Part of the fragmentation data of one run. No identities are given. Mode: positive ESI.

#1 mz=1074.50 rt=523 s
1050.4794	55
1051.4775	100
1052.4833	37
1053.4867	14
1058.4131	4
1059.4003	5
1071.0409	3
1071.2979	5
1071.5425	6
1072.4598	32

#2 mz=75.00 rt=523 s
53.0015	16
55.0529	5
59.0487	100
60.0474	6
60.0801	5
61.0359	12
63.9970	5
65.0346	5
69.0420	12
70.0464	6

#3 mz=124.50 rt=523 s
58.0643	49
59.0482	17
59.0708	19
70.0637	17
72.0807	10
73.0634	10
77.0387	8
91.0540	10
118.0845	100
121.0265	10

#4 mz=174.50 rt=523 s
109.1029	25
120.0824	36
133.0679	32
135.0465	52
149.0277	46
155.1074	34
157.0955	29
158.0974	26
162.0592	32
162.1129	100

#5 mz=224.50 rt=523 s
93.0702	29
120.0830	62
149.0241	100
159.0690	27
165.0554	47
205.1604	65
209.1488	28
217.1136	24
219.1750	35
220.1828	26

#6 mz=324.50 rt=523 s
120.0799	100
133.0854	49
301.1365	94
302.1404	54
304.1437	49
307.1214	67
313.1495	81
314.1628	79
315.1537	56
317.1082	83

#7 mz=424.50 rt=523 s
149.0228	28
207.0316	43
221.0844	37
295.0991	45
399.2573	100
405.1798	30
407.1741	27
415.2524	29
416.2615	34
421.2383	72

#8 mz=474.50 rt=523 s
147.0660	30
221.0860	34
263.1421	100
341.0184	69
429.0858	38
445.1218	75
452.7408	51
453.2325	41
463.7310	69
464.2312	51

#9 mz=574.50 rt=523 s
120.0797	30
175.1090	30
177.0868	32
289.1529	31
418.1953	47
489.2262	100
563.4197	30
565.2377	74
565.7385	49
566.2365	33

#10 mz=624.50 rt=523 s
355.0707	65
489.2277	46
597.7697	57
608.7629	56
610.1805	100
611.1863	89
612.1836	54
616.7477	48
617.4720	50
619.4871	72

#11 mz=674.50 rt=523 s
289.1527	41
418.1927	41
489.2310	63
602.3123	35
652.4080	26
655.2847	100
655.7814	71
656.2830	39
666.2751	55
666.7745	42

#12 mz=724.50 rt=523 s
289.1524	54
418.1968	38
489.2329	82
602.3221	32
704.2302	49
712.1962	43
713.3366	100
714.3581	30
715.3140	44
719.4062	38

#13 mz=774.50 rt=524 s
750.7601	16
751.2605	12
752.7774	17
757.3611	100
758.1504	12
758.3684	56
759.3558	21
761.2558	13
762.2516	12
763.3931	12

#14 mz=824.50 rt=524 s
801.3898	61
803.0056	29
803.7776	28
804.1003	33
804.4322	36
811.4213	27
812.4119	33
821.3374	100
822.3465	52
822.9222	30

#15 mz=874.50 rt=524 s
489.2339	4
576.2592	6
690.3199	4
747.3289	5
846.4044	6
861.6329	4
863.4431	8
864.4088	100
865.4064	44
866.4100	15

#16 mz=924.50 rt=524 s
902.3640	15
903.3682	8
904.4678	100
905.4697	59
906.4753	20
907.4705	5
920.4640	10
921.4513	11
922.4374	6

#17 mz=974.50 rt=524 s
951.4919	28
953.3644	20
953.4798	23
959.3820	100
960.3918	54
961.3866	21
962.4575	38
963.4807	30
964.4483	29
965.4500	29

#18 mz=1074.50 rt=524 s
1050.4724	43
1051.4760	100
1052.4795	32
1053.4854	11
1058.4047	6
1059.3883	7
1071.2867	4
1071.5465	4
1071.8008	4
1072.4562	24

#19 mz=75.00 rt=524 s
53.0030	8
55.0554	6
56.0492	4
58.0289	4
59.0505	100
60.0508	10
61.0336	22
69.0440	16
70.0636	4
71.0463	5

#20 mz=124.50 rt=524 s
58.0656	41
59.0481	21
70.0662	14
72.0810	13
73.0638	14
91.0544	9
114.0663	8
114.0905	9
118.0856	100
121.0295	9

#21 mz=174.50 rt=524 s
109.1028	39
120.0811	39
135.0464	57
149.0227	91
150.0283	30
157.0939	32
162.1133	100
163.0394	45
170.0953	34
171.1502	32

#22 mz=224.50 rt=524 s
111.1168	22
120.0802	46
149.0235	100
149.0934	18
159.0631	21
165.0557	33
177.0575	18
177.1294	18
205.1592	55
217.1065	25

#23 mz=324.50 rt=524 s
120.0792	88
239.1223	33
257.0920	44
301.1419	73
307.1060	34
313.1562	42
314.1597	39
315.1294	39
317.1108	100
321.1343	70

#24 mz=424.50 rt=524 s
207.0351	23
221.0891	31
399.2592	100
401.1434	47
407.1722	33
409.1394	22
414.2657	25
416.2780	26
421.2419	64
422.2431	40

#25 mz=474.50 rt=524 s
263.1409	92
341.0212	57
429.0867	55
445.1231	58
446.1213	26
452.7405	70
453.2336	78
463.7319	100
464.2354	81
471.7189	35

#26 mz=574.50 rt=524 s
177.0849	33
289.1483	40
418.1886	55
489.2244	100
490.2326	29
554.2499	42
555.2579	38
561.3766	30
565.2322	96
565.7307	75

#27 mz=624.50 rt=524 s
355.0723	64
489.2368	49
597.7728	45
598.2697	42
610.1844	100
611.1886	60
612.1927	48
616.7452	42
617.4724	62
619.4893	87

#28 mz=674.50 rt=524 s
175.1094	26
289.1543	45
418.1973	40
489.2336	79
602.3165	35
655.2851	100
655.7860	70
656.2853	42
666.2762	52
666.7766	39

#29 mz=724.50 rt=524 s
289.1533	48
418.1918	41
489.2314	97
602.3155	31
704.2349	32
712.1888	50
713.3269	100
714.3500	58
715.3001	31
719.4011	43

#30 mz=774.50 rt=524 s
752.3121	11
757.3581	100
757.8994	13
758.1545	12
758.3713	39
759.2159	16
759.3618	18
760.7479	12
761.2530	17
768.7338	12

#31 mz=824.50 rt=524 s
801.3885	67
803.3210	33
804.1003	35
809.3499	36
811.4297	30
813.3514	30
817.4241	43
820.3668	38
821.3225	100
822.4341	32

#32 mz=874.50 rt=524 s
576.2624	6
690.3069	4
747.3369	5
846.3868	5
857.2363	4
863.4600	7
864.4053	100
865.0155	4
865.4099	51
866.4140	17

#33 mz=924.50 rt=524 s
902.3701	10
903.3688	6
904.4689	100
905.4720	58
906.4745	17
907.4676	4
920.4651	8
921.4445	10
922.4415	5

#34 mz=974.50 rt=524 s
948.4359	18
951.4842	39
953.3812	18
958.4338	20
959.3934	100
960.3850	28
962.4619	45
963.4588	28
964.4426	49
964.9773	18

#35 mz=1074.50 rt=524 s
1050.4753	49
1051.4785	100
1052.4862	34
1053.4878	13
1058.4204	4
1059.4075	6
1060.4059	5
1071.2942	5
1071.5438	4
1072.4587	29

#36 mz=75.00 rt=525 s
53.0029	11
53.0403	5
56.0499	4
59.0520	100
60.0490	6
60.0800	12
61.0406	12
69.0458	20
70.0653	5
72.0437	7

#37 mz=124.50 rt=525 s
58.0663	52
59.0493	18
59.0730	25
65.0385	12
70.0658	21
86.0970	8
93.0541	10
118.0868	100
119.0902	11
121.0292	11

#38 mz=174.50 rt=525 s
67.0546	32
84.0809	32
120.0823	32
133.0650	48
135.0449	67
149.0239	65
162.1128	100
163.0408	47
171.1061	33
172.1096	30

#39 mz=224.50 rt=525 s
93.0691	26
120.0788	67
129.0664	26
145.0972	30
149.0205	100
159.0661	42
165.0513	36
205.1577	86
219.1726	27
220.1788	46

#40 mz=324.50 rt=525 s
89.0576	43
120.0795	60
133.0828	42
215.0259	46
299.1604	53
301.1351	100
305.1644	59
313.1513	77
317.1158	88
318.1966	41

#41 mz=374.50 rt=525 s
149.0240	100
266.9982	63
355.0722	79
355.2357	34
356.0708	41
360.2095	31
363.1908	44
368.1775	30
371.1065	55
371.2394	38

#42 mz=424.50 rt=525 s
133.0858	23
207.0298	26
221.0804	30
295.1040	30
399.2557	73
409.1786	29
414.2083	22
417.2028	29
419.1800	32
421.2413	100

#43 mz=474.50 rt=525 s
70.0644	35
221.0825	33
263.1384	100
341.0159	43
429.0864	36
445.1205	30
452.7351	37
453.2304	50
463.7248	78
464.2253	52

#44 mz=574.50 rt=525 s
120.0812	43
175.1084	36
177.0880	56
289.1531	50
418.1931	58
489.2330	100
554.2527	51
565.2342	88
565.7384	53
571.2718	44

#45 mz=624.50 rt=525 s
355.0671	73
489.2305	49
606.3287	82
606.8273	52
608.7556	46
610.1807	100
611.1806	67
612.1760	46
616.7451	54
619.4840	71

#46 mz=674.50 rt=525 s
175.1071	31
289.1513	61
418.1945	58
489.2305	88
602.3140	33
655.2855	100
655.7854	78
656.2851	36
666.2735	58
666.7715	44

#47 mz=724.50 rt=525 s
289.1497	58
418.1932	40
489.2301	97
602.3179	37
701.7991	39
712.1859	79
713.3346	100
714.3470	34
715.3112	50
719.4022	59

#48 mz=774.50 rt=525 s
750.7545	10
751.2617	11
752.7935	9
757.3585	100
757.8901	13
758.2185	16
758.3696	52
759.3723	19
760.3654	9
760.7587	10

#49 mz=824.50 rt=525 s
801.3917	42
801.6352	56
803.4061	37
808.3875	34
809.7648	41
812.3859	44
816.3925	45
817.3900	34
820.7739	48
821.3207	100

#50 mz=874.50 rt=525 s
418.1978	6
576.2620	5
747.3282	6
846.3957	5
857.4404	5
863.4495	8
864.4083	100
865.4089	53
866.4154	21
867.4285	6

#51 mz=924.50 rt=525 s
902.3652	9
903.3647	5
904.4670	100
905.4686	52
906.4716	18
907.4645	5
920.4613	7
921.4402	11
922.4506	5

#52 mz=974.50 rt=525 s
951.4769	8
952.4875	7
953.3630	6
959.3939	26
960.3940	10
962.4569	21
963.4631	12
964.4459	100
965.4568	55
966.4553	15

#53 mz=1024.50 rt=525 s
1002.3984	35
1003.2270	24
1009.8701	26
1010.1928	33
1010.5193	36
1010.8588	21
1015.3926	100
1016.3889	45
1021.4071	24
1022.5123	21

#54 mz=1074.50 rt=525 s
1050.4768	50
1051.4780	100
1052.4774	35
1053.4789	15
1055.5411	4
1058.4117	4
1059.3834	6
1071.2966	4
1071.5402	6
1072.4491	28

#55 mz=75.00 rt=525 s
51.0216	6
52.0220	6
53.0023	11
53.0388	4
53.9990	4
59.0503	100
60.0423	9
60.0828	4
61.0367	7
69.0415	26

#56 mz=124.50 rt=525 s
58.0648	64
59.0485	32
59.0716	26
65.0382	15
67.0484	16
70.0637	22
72.0818	18
109.0628	13
118.0868	100
121.0305	14

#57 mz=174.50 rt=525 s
67.0542	29
84.9592	29
103.0404	26
105.0692	27
135.0419	75
149.0231	80
160.0872	26
162.1129	100
163.0374	26
170.1019	31

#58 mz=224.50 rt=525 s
93.0681	33
120.0787	90
149.0220	100
165.0544	39
188.0697	30
205.1563	82
209.0878	42
214.0909	35
217.1048	37
220.1785	37

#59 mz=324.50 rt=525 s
89.0618	42
120.0808	87
191.1077	53
197.9276	50
199.1679	47
283.1769	67
296.1529	38
301.1419	100
315.1296	43
317.1109	49

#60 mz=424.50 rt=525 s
207.0335	50
221.0852	56
295.0998	60
341.0180	37
399.2523	70
400.2579	27
409.1891	35
413.2455	47
416.1980	46
421.2401	100

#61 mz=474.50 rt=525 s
70.0639	43
132.1009	42
263.1378	100
341.0180	64
445.1177	67
452.7353	62
453.2262	63
463.7276	71
464.2292	44
471.7298	59

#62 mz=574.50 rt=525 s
120.0829	58
177.0878	67
362.1386	45
418.1995	50
489.2262	90
490.2362	52
557.2670	51
562.2512	48
565.2463	100
565.7438	70

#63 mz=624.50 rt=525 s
355.0728	31
606.3344	100
606.8351	69
607.3397	39
610.1786	45
617.3229	71
617.4780	23
617.8256	49
618.3282	23
619.4943	31

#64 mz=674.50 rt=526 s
175.1084	31
289.1512	39
418.1948	48
489.2309	75
602.3154	32
655.2831	100
655.7841	79
656.2857	42
666.2738	57
666.7736	41

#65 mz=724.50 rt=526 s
289.1502	47
418.1931	61
489.2289	95
602.3145	43
701.7883	34
704.2180	31
713.3359	100
715.2250	33
719.4012	64
721.7803	41

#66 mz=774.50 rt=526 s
263.1415	15
750.7625	22
752.3212	16
757.3643	100
757.9008	16
758.3731	60
759.2301	16
759.3445	20
761.2304	16
762.2792	16

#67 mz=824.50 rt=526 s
793.3793	12
801.3950	20
802.4068	14
804.4492	14
809.3424	12
811.3751	100
812.3807	38
813.3928	23
821.3316	27
822.3570	14

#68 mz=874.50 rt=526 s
447.2271	6
576.2764	6
690.3118	6
747.3333	8
846.4061	5
863.4608	8
864.4149	100
865.4216	48
866.4053	16
867.4097	6

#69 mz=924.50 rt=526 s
811.3682	3
902.3656	8
903.3593	5
904.4643	100
905.4692	52
906.4690	17
907.4724	4
920.4540	5
921.4521	8
922.4322	4

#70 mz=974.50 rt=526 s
951.4794	3
959.3928	5
960.3878	2
962.4452	4
963.4545	3
964.4514	100
964.9833	2
965.4565	54
966.4608	18
967.4512	6

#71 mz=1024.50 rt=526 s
904.4747	18
1002.4116	100
1003.4114	69
1004.4175	29
1010.1973	20
1010.5269	24
1010.8667	17
1015.3985	38
1018.3697	41
1020.3989	18

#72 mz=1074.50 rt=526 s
1050.4762	56
1051.4796	100
1052.4852	34
1053.4839	16
1054.4824	5
1061.1880	4
1071.2897	5
1071.5446	6
1071.7905	5
1072.4609	28

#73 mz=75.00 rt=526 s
53.0039	11
53.0390	7
55.0538	4
58.0360	7
59.0508	100
60.0485	8
61.0388	14
65.0370	4
67.0523	4
69.0447	22

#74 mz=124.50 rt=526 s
58.0642	78
59.0482	27
59.0713	28
65.0374	23
70.0651	31
72.0797	19
85.0747	14
91.0525	14
118.0844	100
121.0279	14

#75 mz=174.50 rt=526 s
55.0538	33
70.0628	34
84.9588	31
120.0786	45
133.0612	28
135.0430	64
149.0238	98
155.1059	34
162.1116	100
163.0393	39

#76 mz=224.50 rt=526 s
120.0821	68
149.0238	100
159.0685	25
165.0554	30
203.1440	26
205.1595	81
206.1622	27
217.1114	24
217.1760	23
220.1791	37

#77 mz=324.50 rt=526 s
120.0805	66
133.0853	61
285.1276	39
295.1697	37
301.1451	100
303.1378	36
306.1340	39
315.1367	37
317.1190	63
321.1281	59

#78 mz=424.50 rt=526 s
185.1170	36
207.0311	40
221.0848	37
295.1049	45
399.2640	100
405.1767	44
413.2441	50
416.1983	55
417.2012	28
421.2424	69

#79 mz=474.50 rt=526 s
86.0960	69
132.1024	66
263.1406	79
296.1515	61
324.1461	73
341.0177	56
452.7411	72
463.7298	73
471.7359	100
472.2410	58

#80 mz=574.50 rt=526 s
120.0797	61
177.0859	58
289.1449	68
418.1938	72
489.2229	77
559.4733	67
565.2366	100
565.7362	93
566.2269	67
571.2538	60

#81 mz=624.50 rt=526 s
355.0687	20
475.2360	19
606.3312	100
606.8329	98
607.3309	38
610.1804	36
617.3231	70
617.8206	63
618.3186	19
619.4875	18

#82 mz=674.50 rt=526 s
175.1075	30
289.1490	48
418.1917	44
489.2306	83
602.3144	29
655.2844	100
655.7831	73
656.2891	32
666.2773	58
666.7707	51

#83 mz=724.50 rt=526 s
175.1077	30
289.1552	46
418.1918	45
489.2336	55
704.2307	36
710.2865	32
712.1989	33
713.3350	100
714.3474	31
719.4042	37

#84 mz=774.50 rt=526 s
752.3121	17
752.7969	20
757.3598	100
757.8953	22
758.3723	57
759.3606	23
760.7424	17
761.2393	18
768.7491	24
771.3603	16

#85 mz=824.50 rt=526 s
793.3719	20
803.3240	10
803.7812	13
805.6494	10
809.3593	9
811.3771	100
812.3695	55
813.3871	22
814.3825	10
821.3217	10

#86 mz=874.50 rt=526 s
489.2261	4
576.2634	4
690.3178	4
747.3270	5
846.3881	4
862.4171	4
863.4857	4
864.4073	100
865.4108	45
866.4241	11

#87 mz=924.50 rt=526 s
811.3737	4
902.3716	7
903.3661	4
904.4658	100
905.4699	55
906.4731	18
907.4698	5
920.4637	5
921.4490	7
922.4448	3

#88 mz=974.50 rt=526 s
959.3826	3
962.4530	2
964.4483	100
965.4513	51
966.4568	17
967.4580	5
968.4670	2
971.3725	4
972.3807	3

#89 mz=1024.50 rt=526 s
1002.4044	100
1003.4175	70
1004.4103	29
1008.4205	23
1009.8651	14
1010.5256	17
1015.4105	16
1016.4149	16
1018.3952	33
1019.3873	22

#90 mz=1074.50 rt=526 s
1050.4800	55
1051.4872	100
1052.4850	36
1053.4932	14
1058.4158	5
1059.3983	5
1060.8615	4
1071.2916	4
1071.5505	6
1072.4558	21

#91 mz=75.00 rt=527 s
53.0025	17
53.0392	7
55.0527	5
59.0504	100
60.0452	8
61.0325	19
65.0377	6
69.0430	24
70.0631	6
72.0793	6

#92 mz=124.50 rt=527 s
58.0645	52
59.0481	27
59.0717	17
70.0638	15
73.0646	14
91.0505	8
114.0877	9
118.0851	100
119.0875	12
121.0304	10

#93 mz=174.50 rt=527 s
84.9604	32
109.1017	31
120.0827	31
128.0599	33
134.0601	41
135.0439	58
149.0228	56
157.0896	58
162.1121	100
163.1237	42

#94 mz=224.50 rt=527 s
120.0824	63
121.0798	35
149.0252	100
159.0675	29
165.0573	41
177.0542	28
205.1602	63
215.1274	32
217.1067	29
220.1812	27

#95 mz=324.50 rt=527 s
120.0772	80
201.0756	55
301.1373	100
301.2075	44
302.1425	70
307.1174	61
313.1360	60
317.1180	60
318.1800	58
320.1992	54

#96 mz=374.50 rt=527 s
129.0548	29
149.0225	86
267.0024	79
267.9978	29
351.2035	29
355.0694	100
356.0648	42
361.1312	42
365.1602	30
371.1122	55

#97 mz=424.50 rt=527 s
207.0303	32
221.0819	33
295.1030	44
384.1695	23
399.2556	100
409.1880	35
413.2488	45
414.2585	28
416.1981	74
421.2392	47

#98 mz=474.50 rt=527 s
86.0969	91
110.0719	48
132.1031	100
263.1405	57
296.1521	69
324.1480	89
452.7421	47
463.7329	55
471.7408	92
472.2386	56

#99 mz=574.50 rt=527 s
120.0801	64
175.1048	51
177.0845	63
489.2281	100
554.2505	74
555.2746	50
565.2261	97
565.7391	72
567.1795	59
571.2420	52

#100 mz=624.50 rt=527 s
355.0673	16
475.2348	11
606.3297	100
606.8290	74
607.3288	39
610.1793	24
611.1862	21
617.3203	56
617.8227	39
618.3194	14

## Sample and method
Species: Homo sapiens
MS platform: TripleTOF 5600+
Study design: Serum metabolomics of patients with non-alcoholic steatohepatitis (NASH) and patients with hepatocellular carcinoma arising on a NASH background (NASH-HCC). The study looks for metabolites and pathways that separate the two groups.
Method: SWATH positive mode
Material: serum
Clinical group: NASH without carcinoma
Title: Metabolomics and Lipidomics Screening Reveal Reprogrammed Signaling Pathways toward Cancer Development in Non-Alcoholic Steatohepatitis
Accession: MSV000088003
